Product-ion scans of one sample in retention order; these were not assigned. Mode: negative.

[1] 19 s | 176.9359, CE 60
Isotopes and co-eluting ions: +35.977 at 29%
78.9592 100
158.9254 8
176.9361 5

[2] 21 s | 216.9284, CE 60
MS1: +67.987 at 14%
78.9592 100
96.9697 46
96.9605 7

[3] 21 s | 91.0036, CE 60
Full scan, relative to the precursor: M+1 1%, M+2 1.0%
88.0542 100
86.3466 85
82.1971 83
76.6791 77
80.3358 72
60.2383 67
51.0805 67
60.3336 58

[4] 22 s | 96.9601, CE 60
78.9591 100
96.9602 3

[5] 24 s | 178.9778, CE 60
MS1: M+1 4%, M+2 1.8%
90.9982 100
134.9882 93
178.9781 19
94.9931 11
59.0139 4
71.0140 3
76.9825 3

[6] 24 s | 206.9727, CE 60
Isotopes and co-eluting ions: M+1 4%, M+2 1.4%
75.0033 100
118.9931 95
162.9831 80
206.9729 13
94.9932 10

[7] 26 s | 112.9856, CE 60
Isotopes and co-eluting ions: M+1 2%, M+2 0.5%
68.9958 100
112.9857 2

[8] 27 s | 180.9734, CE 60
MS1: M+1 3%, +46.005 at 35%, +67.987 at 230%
68.9958 100
112.9857 45
86.9865 21
78.9591 9
92.9938 7
136.9837 4
96.9696 3

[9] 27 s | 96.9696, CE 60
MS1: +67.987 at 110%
78.9591 100
96.9697 9

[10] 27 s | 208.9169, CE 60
78.9591 100
164.9866 99
75.0031 96
93.0461 80

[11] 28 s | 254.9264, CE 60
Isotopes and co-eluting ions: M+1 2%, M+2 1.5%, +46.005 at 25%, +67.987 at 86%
78.9592 100
186.9395 29
112.9856 2

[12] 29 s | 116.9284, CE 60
116.9287 100
99.9259 90

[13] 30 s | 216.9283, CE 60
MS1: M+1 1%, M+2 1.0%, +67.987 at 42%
78.9592 100
96.9697 50

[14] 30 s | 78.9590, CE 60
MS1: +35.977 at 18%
78.9591 100
62.9642 1

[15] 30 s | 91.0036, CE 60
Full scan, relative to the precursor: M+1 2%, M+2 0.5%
63.0059 100
62.9189 96
77.4595 91
62.5956 82
61.1726 74
53.4741 71

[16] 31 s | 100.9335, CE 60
100.9337 100
83.9309 17
73.0295 1
59.0138 1
60.0050 1

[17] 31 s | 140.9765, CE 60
78.9592 100
96.9697 25
122.9661 10
140.9771 3

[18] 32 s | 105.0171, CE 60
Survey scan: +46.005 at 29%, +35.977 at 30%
105.0194 100
75.0089 57
82.0631 33
101.9159 32

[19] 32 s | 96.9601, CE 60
78.9591 100
96.9602 3

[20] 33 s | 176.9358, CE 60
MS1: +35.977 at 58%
78.9591 100
158.9256 9
176.9362 7

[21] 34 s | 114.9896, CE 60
68.9958 100
97.9314 28
78.9590 3
69.9992 3
114.9901 2

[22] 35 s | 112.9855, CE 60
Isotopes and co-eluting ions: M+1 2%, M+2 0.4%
68.9958 100
112.9857 2

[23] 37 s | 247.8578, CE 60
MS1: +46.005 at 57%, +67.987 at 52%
78.9592 100
247.8584 70
185.9026 3
68.9956 2

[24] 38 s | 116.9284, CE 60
116.9287 100
99.9259 90

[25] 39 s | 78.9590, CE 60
78.9591 100
62.9642 1

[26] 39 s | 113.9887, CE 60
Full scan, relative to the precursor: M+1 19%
68.9958 100
69.9991 94
113.9890 4

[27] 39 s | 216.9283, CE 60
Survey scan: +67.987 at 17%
78.9592 100
96.9697 43
96.9605 8

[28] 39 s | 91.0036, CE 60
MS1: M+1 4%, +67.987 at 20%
87.1787 100
78.9590 81
62.3239 79
59.1297 78
77.7883 69
53.0332 64

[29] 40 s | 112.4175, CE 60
68.9957 100

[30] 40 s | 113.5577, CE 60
68.9958 100
69.9991 89

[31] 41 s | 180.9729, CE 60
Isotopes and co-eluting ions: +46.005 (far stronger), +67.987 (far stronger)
68.9958 100
112.9857 34
86.9864 22
78.9591 8
96.9695 4

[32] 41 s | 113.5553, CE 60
68.9958 100
69.9991 93

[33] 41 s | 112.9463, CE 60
68.9958 100

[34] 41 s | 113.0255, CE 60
68.9958 100

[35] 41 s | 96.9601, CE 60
78.9591 100
96.9602 4

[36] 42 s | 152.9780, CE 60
68.9958 100
109.0296 82
112.9857 31
108.0218 27
58.9915 17
91.0190 4
78.9592 3
81.0346 3

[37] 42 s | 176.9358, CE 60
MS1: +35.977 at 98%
78.9592 100
158.9255 9
176.9363 7

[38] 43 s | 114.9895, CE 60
68.9958 100
97.9314 5
69.9992 3
114.9900 3

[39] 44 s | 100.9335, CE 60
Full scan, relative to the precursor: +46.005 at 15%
100.9337 100
83.9310 17
73.0297 4
59.0137 2
66.0769 1

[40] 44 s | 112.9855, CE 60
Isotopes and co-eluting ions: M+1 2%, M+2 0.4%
68.9958 100

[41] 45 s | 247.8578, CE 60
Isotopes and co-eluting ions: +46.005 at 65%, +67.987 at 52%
78.9591 100
247.8585 73
229.8477 4
191.9323 3

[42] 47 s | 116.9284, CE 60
116.9287 100
99.9259 90

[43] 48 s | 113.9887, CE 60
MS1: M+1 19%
68.9958 100
69.9992 93
113.9890 4

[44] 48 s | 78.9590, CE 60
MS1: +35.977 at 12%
78.9592 100
62.9642 1

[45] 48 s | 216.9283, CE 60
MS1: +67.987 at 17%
78.9592 100
96.9697 41
96.9604 8

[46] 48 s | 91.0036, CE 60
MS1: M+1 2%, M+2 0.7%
72.6040 100
81.0742 96
79.7779 88
55.5771 78
57.8637 78

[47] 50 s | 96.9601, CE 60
78.9591 100
96.9602 4

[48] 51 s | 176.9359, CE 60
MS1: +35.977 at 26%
78.9592 100
158.9254 9
176.9360 5

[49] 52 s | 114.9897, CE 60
68.9959 100
97.9314 29
78.9591 6
69.9992 4
114.9901 2

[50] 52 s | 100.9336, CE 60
100.9337 100
83.9310 16
73.0296 2

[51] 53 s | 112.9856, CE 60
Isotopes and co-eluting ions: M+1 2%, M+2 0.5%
68.9958 100
112.9857 2

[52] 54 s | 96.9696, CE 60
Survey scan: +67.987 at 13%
78.9592 100
96.9698 9

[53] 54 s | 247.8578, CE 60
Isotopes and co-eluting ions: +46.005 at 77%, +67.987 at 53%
78.9592 100
247.8584 80
185.9026 6
191.9338 4
173.9221 3

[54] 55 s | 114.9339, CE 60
68.9959 100
114.9342 36
97.9314 30
78.9592 6
69.9993 3

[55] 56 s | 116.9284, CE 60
116.9287 100
99.9260 93

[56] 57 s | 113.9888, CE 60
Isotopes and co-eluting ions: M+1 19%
68.9959 100
69.9992 94
113.9891 4

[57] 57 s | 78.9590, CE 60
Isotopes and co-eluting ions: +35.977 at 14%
78.9592 100
62.9642 1

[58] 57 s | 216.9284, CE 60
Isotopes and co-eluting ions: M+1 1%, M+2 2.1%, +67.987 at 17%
78.9592 100
96.9697 46
96.9604 9
198.9183 2

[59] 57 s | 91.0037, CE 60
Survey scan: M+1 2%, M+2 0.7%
84.4308 100
74.3732 96
56.2533 83
59.6912 78

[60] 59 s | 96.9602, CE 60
78.9591 100
96.9602 4

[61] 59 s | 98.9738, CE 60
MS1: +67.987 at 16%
80.9634 100
78.9592 36
98.9739 13
81.9533 6

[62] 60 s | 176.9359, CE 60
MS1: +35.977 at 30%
78.9592 100
158.9256 8
176.9361 7

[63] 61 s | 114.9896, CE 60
68.9958 100
97.9314 32
78.9592 5
69.9991 3
114.9898 2

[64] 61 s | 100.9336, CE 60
100.9337 100
83.9309 16
59.0138 2
73.0294 1
63.9146 1

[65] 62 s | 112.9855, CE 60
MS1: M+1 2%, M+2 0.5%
68.9959 100
112.9857 2

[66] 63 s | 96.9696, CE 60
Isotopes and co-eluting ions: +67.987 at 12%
78.9591 100
96.9698 9

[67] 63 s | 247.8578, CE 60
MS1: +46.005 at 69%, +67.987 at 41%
78.9592 100
247.8584 75
185.9029 5
103.9203 3

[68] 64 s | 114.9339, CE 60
68.9958 100
114.9342 38
97.9314 33
78.9591 7
69.9990 4

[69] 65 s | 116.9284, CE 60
116.9287 100
99.9260 87

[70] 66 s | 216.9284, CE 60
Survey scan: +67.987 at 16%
78.9592 100
96.9697 49
96.9604 8

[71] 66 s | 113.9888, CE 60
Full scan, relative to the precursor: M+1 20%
68.9959 100
69.9992 92
113.9890 4

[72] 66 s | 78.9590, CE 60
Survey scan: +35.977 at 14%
78.9592 100
62.9642 1

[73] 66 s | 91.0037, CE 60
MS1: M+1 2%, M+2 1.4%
72.4102 100
63.7734 95
68.6291 94
73.4138 91
85.3881 91
51.1898 89
70.0846 87
55.8473 82

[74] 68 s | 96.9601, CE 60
78.9591 100
96.9602 4

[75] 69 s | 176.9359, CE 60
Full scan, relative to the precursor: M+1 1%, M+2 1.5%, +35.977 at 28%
78.9592 100
158.9256 9
176.9362 8

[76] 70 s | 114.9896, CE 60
68.9958 100
97.9314 34
78.9592 5
69.9991 4
114.9901 3

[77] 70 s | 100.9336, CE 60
100.9337 100
83.9310 15
73.0296 2
59.0140 1

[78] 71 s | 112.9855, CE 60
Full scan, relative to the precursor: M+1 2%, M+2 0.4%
68.9958 100
112.9857 3

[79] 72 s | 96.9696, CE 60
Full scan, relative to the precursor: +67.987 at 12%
78.9592 100
96.9698 9

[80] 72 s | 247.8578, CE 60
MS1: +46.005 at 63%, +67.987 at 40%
78.9591 100
247.8584 67
185.9038 4
191.9332 3
68.9954 2
229.8473 2

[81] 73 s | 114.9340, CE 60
68.9959 100
114.9342 38
97.9314 32
78.9592 6
69.9991 4

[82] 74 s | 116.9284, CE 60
116.9287 100
99.9260 89

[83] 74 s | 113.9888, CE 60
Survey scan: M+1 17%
68.9959 100
69.9992 93
113.9890 5

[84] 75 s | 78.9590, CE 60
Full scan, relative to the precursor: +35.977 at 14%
78.9592 100
62.9642 1

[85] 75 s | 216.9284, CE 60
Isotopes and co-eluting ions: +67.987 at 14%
78.9592 100
96.9697 41
96.9604 8

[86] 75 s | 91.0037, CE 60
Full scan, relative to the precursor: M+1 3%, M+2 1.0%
67.4306 100
89.4607 91
63.8894 76
84.4529 76
64.2730 67
53.1804 62

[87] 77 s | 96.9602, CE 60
78.9592 100
96.9603 4

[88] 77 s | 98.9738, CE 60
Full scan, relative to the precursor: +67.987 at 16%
80.9634 100
78.9592 40
98.9739 13
81.9534 5

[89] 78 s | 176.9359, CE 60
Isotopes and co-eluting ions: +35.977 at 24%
78.9592 100
158.9255 9
176.9361 5

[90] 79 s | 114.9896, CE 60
68.9958 100
97.9314 32
78.9591 7
69.9991 3
114.9901 2

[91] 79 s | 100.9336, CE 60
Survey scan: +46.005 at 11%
100.9337 100
83.9310 15
73.0295 5
59.0139 1
61.0719 1

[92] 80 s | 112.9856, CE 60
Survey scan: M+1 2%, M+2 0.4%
68.9958 100
112.9858 3

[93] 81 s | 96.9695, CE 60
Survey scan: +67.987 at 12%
78.9591 100
96.9698 9

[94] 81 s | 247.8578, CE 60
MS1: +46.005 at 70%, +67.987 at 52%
78.9592 100
247.8583 75
185.9021 6
191.9331 4
190.2103 3
240.2857 3
93.0476 2

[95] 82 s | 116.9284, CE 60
116.9287 100
99.9259 85

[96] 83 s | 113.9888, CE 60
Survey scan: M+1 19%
68.9959 100
69.9992 96
113.9890 5

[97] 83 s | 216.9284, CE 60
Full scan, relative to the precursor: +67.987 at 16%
78.9592 100
96.9697 47
96.9605 8
116.9284 2

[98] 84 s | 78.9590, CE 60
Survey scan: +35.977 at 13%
78.9592 100
62.9642 1

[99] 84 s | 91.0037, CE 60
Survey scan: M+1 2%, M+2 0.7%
59.1424 100
75.7793 87
67.9679 78
53.7036 72

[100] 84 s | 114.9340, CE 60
68.9959 100
114.9342 37
97.9314 33
78.9591 6
69.9992 2

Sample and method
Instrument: Thermo Q Exactive Orbitrap
Preparation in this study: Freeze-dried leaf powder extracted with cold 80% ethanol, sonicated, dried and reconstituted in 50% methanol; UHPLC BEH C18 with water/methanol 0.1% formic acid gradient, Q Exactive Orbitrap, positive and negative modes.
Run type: standard
Method: negative mode
Material: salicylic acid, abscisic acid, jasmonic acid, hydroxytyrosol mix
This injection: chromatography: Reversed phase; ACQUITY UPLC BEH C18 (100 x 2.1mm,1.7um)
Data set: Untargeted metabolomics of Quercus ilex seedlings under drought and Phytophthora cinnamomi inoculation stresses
